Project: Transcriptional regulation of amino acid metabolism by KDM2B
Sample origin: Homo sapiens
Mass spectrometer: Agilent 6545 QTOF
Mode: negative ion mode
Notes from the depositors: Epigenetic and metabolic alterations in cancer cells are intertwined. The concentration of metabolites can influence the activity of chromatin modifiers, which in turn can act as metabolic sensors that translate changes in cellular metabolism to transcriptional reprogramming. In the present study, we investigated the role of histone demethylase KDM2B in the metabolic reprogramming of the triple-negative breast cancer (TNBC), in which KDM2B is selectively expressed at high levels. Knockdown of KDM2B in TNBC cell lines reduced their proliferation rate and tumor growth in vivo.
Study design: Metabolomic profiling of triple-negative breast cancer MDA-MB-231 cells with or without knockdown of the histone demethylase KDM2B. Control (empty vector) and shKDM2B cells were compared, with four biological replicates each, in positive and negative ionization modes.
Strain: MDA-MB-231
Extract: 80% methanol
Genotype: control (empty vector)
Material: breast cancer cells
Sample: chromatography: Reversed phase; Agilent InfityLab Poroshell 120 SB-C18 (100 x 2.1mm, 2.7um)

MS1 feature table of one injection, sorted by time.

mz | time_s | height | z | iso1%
234.026 | 354 | 9.9e4 | - | -
190.018 | 354 | 7.2e4 | - | -
263.140 | 355 | 4.2e4 | - | -
355.070 | 355 | 4.0e4 | - | -
127.075 | 356 | 4.5e4 | - | -
281.111 | 356 | 4.2e4 | 1 | 13
245.103 | 356 | 1.5e5 | - | -
332.126 | 358 | 4.5e4 | - | -
220.064 | 358 | 1.9e5 | - | -
199.072 | 358 | 4.9e4 | - | -
419.161 | 359 | 7.0e4 | 1 | 17
255.087 | 359 | 4.6e4 | - | -
176.036 | 359 | 4.9e4 | - | -
187.060 | 359 | 3.9e4 | - | -
525.166 | 360 | 1.2e5 | 1 | 26
630.310 | 361 | 3.8e4 | 1 | 33
642.322 | 361 | 1.3e5 | 1 | 32
225.088 | 362 | 1.6e5 | 1 | 11
99.007 | 362 | 4.3e4 | - | -
336.156 | 364 | 2.1e5 | 1 | 16
422.158 | 364 | 1.2e5 | 1 | 20
382.551 | 365 | 3.1e5 | 1 | 9
766.109 | 365 | 3.8e4 | - | -
164.926 | 366 | 1.2e5 | - | -
318.109 | 366 | 7.3e4 | - | -
245.103 | 367 | 1.6e5 | - | -
169.991 | 367 | 1.6e5 | - | -
126.000 | 368 | 1.3e5 | - | -
383.052 | 368 | 9.3e4 | - | -
352.161 | 369 | 4.5e4 | 1 | 18
293.151 | 369 | 2.8e5 | 1 | 15
243.087 | 369 | 5.6e4 | - | -
327.135 | 370 | 8.0e4 | 1 | 22
235.022 | 370 | 8.0e4 | - | -
199.072 | 371 | 3.6e4 | - | -
356.183 | 372 | 8.8e4 | 1 | 17
243.171 | 372 | 8.5e4 | 1 | 12
535.084 | 372 | 4.6e4 | 2 | 48
145.050 | 373 | 1.6e5 | - | -
197.042 | 373 | 2.0e5 | 1 | 9
187.013 | 373 | 7.2e4 | - | -
651.293 | 374 | 2.8e5 | 2 | 55
235.080 | 374 | 9.5e4 | - | -
411.127 | 375 | 8.7e4 | 1 | 13
273.098 | 375 | 5.3e4 | - | -
229.072 | 375 | 3.9e4 | - | -
201.076 | 376 | 1.0e5 | - | -
905.475 | 377 | 1.7e5 | 1 | 54
419.161 | 379 | 7.2e4 | 1 | 23
462.114 | 379 | 3.8e4 | 1 | 20
219.562 | 380 | 3.7e5 | 1 | 3
233.043 | 380 | 4.5e4 | - | -
407.193 | 380 | 2.0e5 | 1 | 24
145.030 | 380 | 1.3e5 | - | -
588.317 | 381 | 3.9e4 | 1 | 37
287.125 | 382 | 1.1e5 | - | -
255.087 | 382 | 4.4e4 | - | -
188.022 | 383 | 4.7e4 | - | -
172.097 | 384 | 4.9e4 | - | -
299.117 | 385 | 4.8e4 | 1 | 14
345.133 | 385 | 5.1e4 | - | -
346.129 | 386 | 6.8e4 | 1 | 22
180.899 | 386 | 4.3e4 | - | -
131.034 | 386 | 6.9e4 | - | -
170.832 | 386 | 6.3e4 | - | -
699.322 | 390 | 1.1e5 | 2 | 63
390.167 | 391 | 2.5e5 | 1 | 21
500.309 | 391 | 2.4e5 | 1 | 25
302.152 | 392 | 2.0e5 | 1 | 17
130.991 | 392 | 6.9e4 | - | -
295.112 | 392 | 9.4e4 | 1 | 15
166.923 | 392 | 4.3e4 | - | -
362.173 | 392 | 3.7e4 | 1 | 24
784.151 | 394 | 3.1e5 | 1 | 30
599.352 | 394 | 4.2e4 | 1 | 26
630.787 | 394 | 1.1e5 | 2 | 80
146.937 | 396 | 1.0e5 | - | -
356.092 | 397 | 1.1e5 | 1 | 13
243.087 | 397 | 6.3e4 | - | -
358.198 | 398 | 6.8e4 | - | -
131.034 | 398 | 6.5e4 | - | -
432.097 | 398 | 5.3e4 | 1 | 23
231.050 | 399 | 4.3e4 | - | -
428.251 | 401 | 4.8e4 | 1 | 22
228.043 | 401 | 5.7e4 | - | -
706.218 | 401 | 5.7e4 | 1 | 32
569.294 | 401 | 5.4e4 | 1 | 30
168.835 | 401 | 4.8e4 | - | -
812.323 | 402 | 1.0e5 | 1 | 42
290.125 | 402 | 5.9e4 | - | -
439.219 | 402 | 4.2e4 | 1 | 25
254.067 | 402 | 4.0e4 | - | -
550.253 | 402 | 4.3e4 | 1 | 31
163.039 | 403 | 2.3e5 | 1 | 12
316.187 | 403 | 1.2e5 | - | -
389.187 | 403 | 3.9e4 | 1 | 22
332.125 | 404 | 3.8e4 | - | -
680.315 | 404 | 5.4e4 | 2 | 74
396.187 | 404 | 5.2e4 | 1 | 17
279.148 | 404 | 3.7e4 | 1 | 15
187.006 | 405 | 3.6e5 | - | -
101.023 | 405 | 1.3e5 | - | -
164.926 | 408 | 1.1e5 | - | -
363.111 | 408 | 5.0e4 | 1 | 27
687.327 | 408 | 4.3e4 | 2 | 63
334.177 | 409 | 3.6e4 | 1 | 22
154.013 | 410 | 5.1e4 | - | -
607.259 | 412 | 9.6e4 | 1 | 29
207.029 | 412 | 5.0e4 | - | -
235.022 | 413 | 7.8e4 | - | -
453.145 | 413 | 7.4e4 | 1 | 21
243.087 | 413 | 6.8e4 | 1 | 14
98.948 | 413 | 3.8e4 | - | -
131.034 | 414 | 6.5e4 | - | -
270.025 | 415 | 9.3e4 | - | -
233.043 | 415 | 5.7e4 | - | -
331.140 | 415 | 5.0e4 | - | -
145.050 | 415 | 8.1e4 | - | -
158.011 | 415 | 4.8e4 | - | -
215.092 | 417 | 3.0e5 | - | -
487.196 | 417 | 7.8e4 | 1 | 23
472.242 | 418 | 1.3e5 | 1 | 22
342.167 | 418 | 4.5e4 | - | -
241.119 | 418 | 2.7e5 | 1 | 13
759.390 | 419 | 5.8e4 | 1 | 40
92.994 | 419 | 4.9e4 | - | -
229.108 | 421 | 1.1e5 | 1 | 13
185.027 | 422 | 2.5e5 | 1 | 9
385.246 | 422 | 5.8e4 | 1 | 20
300.193 | 423 | 1.9e5 | - | -
505.198 | 423 | 1.5e5 | 1 | 25
257.103 | 423 | 6.0e4 | - | -
92.927 | 423 | 5.6e4 | - | -
158.081 | 423 | 1.3e5 | - | -
599.352 | 424 | 2.0e5 | 1 | 32
362.176 | 424 | 1.8e5 | 1 | 17
419.161 | 424 | 6.9e4 | 1 | 15
99.007 | 425 | 4.0e4 | - | -
145.050 | 426 | 1.0e5 | - | -
764.842 | 427 | 1.6e5 | 2 | 70
131.012 | 427 | 6.6e4 | - | -
279.148 | 428 | 1.5e5 | 1 | 14
295.112 | 428 | 6.4e4 | 1 | 19
311.159 | 429 | 3.8e4 | - | -
455.252 | 429 | 1.3e5 | 1 | 23
719.344 | 431 | 4.0e4 | 2 | 92
463.221 | 433 | 3.7e4 | 1 | 32
244.985 | 433 | 7.2e4 | - | -
188.022 | 433 | 5.0e4 | - | -
659.255 | 433 | 4.7e4 | 1 | 31
120.044 | 433 | 4.4e4 | - | -
585.220 | 434 | 1.3e5 | 1 | 30
440.214 | 434 | 5.0e4 | 1 | 17
238.072 | 435 | 3.7e5 | - | -
158.011 | 435 | 4.6e4 | - | -
252.088 | 435 | 2.8e5 | 1 | 14
145.050 | 436 | 7.8e4 | - | -
399.272 | 436 | 6.4e4 | 1 | 21
321.109 | 436 | 5.3e4 | 1 | 19
245.081 | 437 | 1.4e5 | - | -
244.085 | 437 | 9.7e4 | - | -
243.087 | 437 | 5.6e4 | - | -
288.092 | 437 | 3.5e4 | - | -
300.193 | 439 | 5.4e4 | - | -
277.156 | 439 | 5.1e4 | - | -
158.081 | 439 | 1.6e5 | - | -
135.044 | 439 | 5.1e4 | - | -
323.070 | 440 | 6.8e4 | 1 | 15
344.183 | 440 | 5.5e4 | - | -
239.059 | 441 | 1.4e5 | 1 | 8
177.020 | 441 | 9.3e4 | - | -
271.119 | 441 | 4.3e4 | - | -
317.124 | 442 | 8.8e4 | - | -
605.262 | 442 | 4.6e4 | 1 | 29
293.045 | 444 | 3.6e4 | - | -
316.187 | 444 | 7.9e4 | - | -
231.050 | 444 | 4.9e4 | - | -
459.247 | 445 | 3.8e4 | 1 | 20
144.991 | 445 | 8.4e4 | - | -
273.017 | 445 | 1.4e5 | - | -
287.114 | 446 | 7.5e4 | - | -
164.926 | 447 | 1.1e5 | - | -
581.737 | 448 | 8.9e4 | 2 | 54
158.977 | 448 | 9.2e4 | - | -
375.166 | 448 | 7.9e4 | - | -
358.198 | 449 | 1.2e5 | 1 | 19
203.034 | 449 | 1.1e5 | - | -
546.220 | 449 | 4.1e4 | 2 | 73
244.085 | 450 | 6.4e4 | - | -
99.007 | 450 | 4.2e4 | - | -
176.935 | 451 | 9.1e4 | - | -
172.097 | 451 | 6.8e4 | - | -
421.138 | 451 | 5.4e4 | 1 | 19
98.948 | 451 | 3.9e4 | - | -
277.156 | 452 | 2.4e5 | 1 | 17
435.225 | 452 | 1.3e5 | 1 | 25
202.038 | 453 | 8.2e4 | - | -
254.022 | 453 | 1.7e5 | - | -
231.050 | 453 | 6.1e4 | - | -
170.986 | 453 | 3.9e4 | - | -
225.007 | 454 | 3.6e4 | - | -
159.007 | 454 | 8.2e4 | - | -
394.198 | 456 | 7.4e4 | 1 | 21
187.060 | 456 | 6.0e4 | - | -
334.177 | 456 | 1.3e5 | 1 | 18
189.018 | 456 | 6.3e4 | - | -
206.032 | 456 | 3.5e4 | - | -
780.851 | 458 | 9.2e4 | 2 | 81
644.353 | 458 | 4.8e4 | 1 | 36
301.129 | 458 | 4.3e4 | - | -
289.012 | 459 | 3.8e4 | - | -
481.213 | 460 | 1.8e5 | 1 | 26
588.290 | 460 | 1.1e5 | 1 | 31
351.102 | 460 | 4.6e4 | 1 | 18
171.065 | 461 | 4.1e4 | - | -
484.241 | 461 | 3.9e4 | 1 | 30
428.159 | 461 | 3.5e4 | - | -
127.075 | 462 | 4.8e4 | - | -
159.065 | 462 | 1.3e5 | - | -
192.066 | 462 | 9.6e4 | - | -
231.087 | 463 | 7.7e4 | - | -
586.252 | 464 | 1.1e5 | 2 | 77
373.209 | 465 | 2.1e5 | 1 | 20
316.166 | 465 | 3.8e4 | - | -
231.050 | 466 | 7.1e4 | - | -
364.188 | 466 | 6.0e4 | 1 | 21
275.058 | 466 | 6.9e4 | - | -
522.239 | 466 | 1.5e5 | 1 | 27
598.358 | 466 | 4.5e4 | 1 | 23
369.069 | 467 | 3.3e5 | 1 | 18
874.884 | 467 | 1.4e5 | 2 | 97
355.073 | 467 | 1.2e5 | 1 | 15
950.540 | 467 | 9.4e4 | 2 | 94
277.050 | 467 | 8.3e4 | - | -
667.190 | 467 | 5.1e4 | 1 | 38
973.542 | 467 | 3.7e4 | 2 | 93
273.098 | 468 | 1.8e5 | - | -
172.097 | 468 | 1.5e5 | - | -
207.012 | 468 | 1.0e5 | - | -
248.041 | 468 | 9.0e4 | - | -
558.233 | 468 | 7.1e4 | 1 | 26
170.986 | 468 | 4.9e4 | - | -
473.239 | 469 | 7.9e4 | 1 | 26
451.257 | 469 | 6.4e4 | 1 | 24
739.352 | 469 | 4.5e4 | 1 | 46
454.268 | 469 | 3.6e4 | - | -
130.991 | 470 | 7.6e4 | - | -
182.987 | 470 | 7.0e4 | - | -
209.003 | 471 | 8.8e4 | - | -
371.230 | 471 | 6.6e4 | 1 | 18
329.160 | 471 | 4.5e4 | 1 | 29
278.070 | 472 | 3.7e5 | - | -
275.104 | 472 | 3.6e5 | - | -
147.044 | 472 | 2.5e5 | - | -
119.049 | 472 | 1.5e5 | 1 | 6
323.073 | 472 | 1.3e5 | 1 | 11
293.082 | 472 | 6.2e4 | - | -
321.080 | 472 | 5.4e4 | - | -
609.788 | 472 | 4.2e4 | 2 | 57
271.081 | 472 | 3.8e4 | - | -
415.257 | 472 | 3.8e4 | 1 | 22
322.077 | 472 | 1.2e5 | - | -
328.225 | 472 | 6.6e4 | - | -
131.012 | 474 | 7.4e4 | - | -
313.133 | 474 | 1.7e5 | - | -
962.911 | 474 | 7.4e4 | 2 | 95
315.130 | 474 | 4.8e4 | - | -
488.228 | 474 | 4.6e4 | 1 | 24
345.143 | 474 | 4.5e4 | - | -
207.029 | 474 | 4.5e4 | - | -
172.829 | 474 | 3.8e4 | - | -
203.020 | 475 | 8.9e4 | - | -
696.851 | 475 | 4.0e4 | 2 | 86
801.378 | 476 | 4.2e4 | 2 | 116
203.034 | 477 | 8.9e4 | - | -
159.007 | 478 | 9.9e4 | - | -
163.041 | 478 | 4.1e4 | - | -
248.041 | 478 | 8.8e4 | - | -
911.487 | 478 | 5.7e4 | 1 | 45
490.278 | 478 | 4.0e4 | 1 | 25
168.835 | 480 | 4.2e4 | - | -
98.948 | 480 | 3.5e4 | - | -
186.113 | 481 | 2.5e5 | - | -
295.076 | 481 | 5.8e4 | 1 | 13
428.142 | 481 | 4.1e4 | 1 | 23
333.119 | 481 | 7.5e4 | 1 | 15
542.735 | 481 | 7.3e4 | 2 | 44
513.283 | 481 | 4.4e4 | 1 | 28
380.165 | 482 | 6.7e4 | 1 | 21
686.282 | 484 | 2.9e5 | 1 | 31
203.020 | 484 | 1.0e5 | - | -
366.149 | 484 | 3.8e4 | 1 | 28
846.374 | 484 | 1.2e5 | 2 | 92
170.832 | 484 | 6.3e4 | - | -
203.034 | 487 | 9.7e4 | - | -
303.057 | 487 | 3.6e4 | - | -
293.045 | 487 | 3.6e4 | - | -
236.093 | 488 | 3.1e5 | 1 | 13
597.332 | 488 | 9.4e4 | 2 | 62
206.082 | 488 | 7.3e4 | - | -
98.948 | 488 | 3.5e4 | - | -
244.119 | 490 | 3.7e4 | - | -
473.226 | 491 | 2.0e5 | 1 | 22
247.118 | 491 | 1.6e5 | - | -
340.225 | 491 | 4.6e4 | 1 | 20
179.034 | 491 | 8.1e4 | 1 | 12
479.197 | 491 | 4.4e4 | 1 | 25
203.034 | 492 | 1.0e5 | - | -
527.215 | 492 | 1.5e5 | 1 | 30
138.018 | 493 | 3.7e5 | 1 | 7
805.835 | 493 | 3.7e4 | 2 | 101
449.241 | 493 | 2.6e5 | 1 | 26
226.994 | 493 | 1.2e5 | 1 | 7
99.007 | 493 | 3.5e4 | - | -
403.556 | 494 | 6.6e4 | - | -
202.038 | 495 | 7.6e4 | - | -
257.005 | 495 | 4.8e4 | - | -
223.019 | 495 | 1.1e5 | - | -
346.181 | 495 | 6.2e4 | - | -
521.210 | 495 | 5.2e4 | 1 | 30
199.097 | 496 | 1.2e5 | 1 | 11
703.317 | 496 | 3.6e4 | 1 | 32
311.140 | 497 | 1.9e5 | 1 | 18
164.034 | 497 | 6.8e4 | - | -
362.209 | 498 | 1.4e5 | 1 | 20
316.167 | 498 | 3.8e4 | - | -
196.025 | 499 | 5.1e4 | - | -
635.305 | 499 | 4.3e4 | 1 | 35
187.060 | 499 | 3.6e4 | - | -
144.044 | 501 | 1.3e5 | - | -
569.281 | 501 | 4.5e4 | 2 | 58
223.024 | 501 | 2.3e5 | 1 | 12
165.018 | 501 | 1.1e5 | - | -
610.321 | 502 | 4.0e4 | 1 | 34
203.020 | 502 | 1.1e5 | - | -
188.997 | 502 | 4.3e4 | - | -
236.999 | 503 | 3.8e4 | - | -
174.023 | 503 | 9.9e4 | - | -
682.773 | 505 | 2.8e5 | 2 | 77
909.937 | 505 | 3.5e4 | 2 | 85
273.135 | 507 | 9.1e4 | - | -
780.887 | 507 | 4.5e4 | 2 | 103
257.103 | 507 | 1.2e5 | 1 | 15
371.059 | 507 | 6.7e4 | 1 | 25
342.239 | 507 | 5.1e4 | 1 | 19
630.137 | 508 | 8.5e4 | 1 | 29
238.085 | 508 | 3.5e4 | - | -
776.813 | 510 | 8.3e4 | 2 | 72
458.107 | 511 | 9.0e4 | 1 | 23
285.001 | 512 | 6.3e4 | - | -
393.192 | 513 | 4.8e4 | - | -
330.203 | 514 | 4.1e4 | - | -
99.007 | 514 | 3.6e4 | - | -
469.267 | 516 | 2.2e5 | 1 | 24
573.117 | 516 | 8.3e4 | 1 | 24
392.183 | 516 | 7.8e4 | - | -
527.252 | 517 | 4.7e4 | 1 | 31
387.203 | 517 | 3.6e4 | 1 | 21
257.005 | 518 | 5.3e4 | - | -
359.171 | 518 | 4.6e4 | 1 | 22
157.086 | 518 | 5.2e4 | - | -
223.019 | 518 | 1.2e5 | - | -
792.877 | 518 | 7.6e4 | 2 | 74
202.038 | 518 | 7.5e4 | - | -
210.999 | 519 | 6.4e4 | - | -
164.926 | 519 | 1.0e5 | - | -
237.035 | 519 | 4.5e4 | - | -
348.192 | 520 | 2.3e5 | 1 | 23
358.198 | 520 | 5.2e4 | - | -
127.075 | 520 | 2.8e5 | - | -
347.135 | 520 | 1.3e5 | - | -
201.022 | 520 | 6.6e4 | - | -
189.018 | 520 | 5.2e4 | - | -
321.018 | 521 | 4.7e4 | - | -
342.240 | 522 | 2.3e5 | 1 | 20
355.065 | 522 | 1.9e5 | 1 | 23
244.985 | 522 | 1.6e5 | - | -
267.010 | 522 | 4.7e4 | - | -
407.207 | 523 | 8.6e4 | 1 | 20
314.209 | 523 | 7.0e4 | - | -
379.087 | 524 | 2.6e5 | 2 | 35
658.786 | 524 | 4.4e4 | 2 | 61
380.084 | 525 | 3.8e4 | 2 | 35
267.051 | 525 | 1.8e5 | 1 | 13
497.240 | 525 | 8.3e4 | 1 | 33
321.057 | 526 | 4.8e4 | - | -
257.103 | 527 | 1.3e5 | 1 | 14
168.029 | 527 | 8.6e4 | - | -
330.203 | 527 | 5.7e4 | - | -
197.081 | 527 | 4.5e4 | 1 | 7
347.135 | 527 | 2.1e5 | 1 | 16
986.967 | 527 | 4.6e4 | 2 | 105
180.988 | 528 | 1.2e5 | - | -
372.214 | 529 | 6.0e4 | - | -
280.953 | 530 | 4.1e4 | - | -
267.010 | 530 | 4.3e4 | 1 | 14
224.918 | 531 | 1.7e5 | 1 | 7
674.353 | 531 | 4.5e4 | 1 | 40
303.056 | 531 | 4.0e4 | - | -
364.188 | 531 | 1.9e5 | 1 | 21
